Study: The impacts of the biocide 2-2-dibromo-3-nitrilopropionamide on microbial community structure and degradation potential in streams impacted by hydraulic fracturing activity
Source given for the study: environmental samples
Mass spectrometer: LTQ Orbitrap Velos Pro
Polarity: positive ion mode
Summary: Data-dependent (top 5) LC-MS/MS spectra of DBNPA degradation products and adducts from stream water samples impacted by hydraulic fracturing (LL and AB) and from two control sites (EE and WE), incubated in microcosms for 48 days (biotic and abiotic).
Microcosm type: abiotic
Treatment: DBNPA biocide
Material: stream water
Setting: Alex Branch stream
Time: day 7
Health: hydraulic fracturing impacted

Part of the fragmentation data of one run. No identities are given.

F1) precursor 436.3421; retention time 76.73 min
209.165 | 22
210.149 | 17
210.168 | 7
226.192 | 53
227.195 | 15
336.228 | 100
337.232 | 54
417.322 | 31
418.326 | 23
436.336 | 11

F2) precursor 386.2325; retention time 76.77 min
217.035 | 17
235.911 | 17
272.968 | 20
313.181 | 42
324.326 | 100
325.329 | 28
362.236 | 16
367.337 | 16
368.076 | 88
368.388 | 44

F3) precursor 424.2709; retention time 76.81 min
182.970 | 50
183.974 | 5
254.991 | 4
351.158 | 77
352.161 | 100
377.292 | 6
379.306 | 9
405.168 | 12
406.171 | 24
415.273 | 10

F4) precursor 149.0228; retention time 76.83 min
92.975 | 30
94.890 | 6
102.983 | 12
116.976 | 9
117.983 | 8
118.991 | 100
121.007 | 11
121.028 | 37
142.991 | 9
145.007 | 19

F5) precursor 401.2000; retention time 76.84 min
210.149 | 5
242.175 | 7
337.212 | 37
369.238 | 100
383.254 | 5
401.197 | 27

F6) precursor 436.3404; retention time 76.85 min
209.165 | 15
210.168 | 15
226.191 | 31
227.195 | 31
288.922 | 36
336.228 | 31
337.232 | 100
338.234 | 36
418.326 | 39
419.329 | 20

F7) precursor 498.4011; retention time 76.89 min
350.893 | 37
390.060 | 100
430.158 | 15
430.852 | 18
431.171 | 41
453.072 | 57
453.344 | 46
472.060 | 14
480.117 | 22
481.341 | 16

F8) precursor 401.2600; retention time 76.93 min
242.175 | 5
337.212 | 32
369.238 | 100
383.254 | 5
401.265 | 7

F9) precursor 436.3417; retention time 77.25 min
209.165 | 22
210.149 | 16
210.168 | 6
226.192 | 54
227.195 | 14
336.228 | 100
337.232 | 52
417.323 | 33
418.326 | 22
436.336 | 12

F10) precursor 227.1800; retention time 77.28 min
90.977 | 28
158.964 | 100
209.165 | 18

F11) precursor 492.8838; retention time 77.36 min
288.922 | 13
356.910 | 20
424.897 | 100

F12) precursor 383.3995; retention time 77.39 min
235.910 | 11
242.175 | 9
314.876 | 16
315.191 | 32
315.227 | 100
315.876 | 33
315.891 | 11
365.248 | 21
365.320 | 8
365.998 | 16
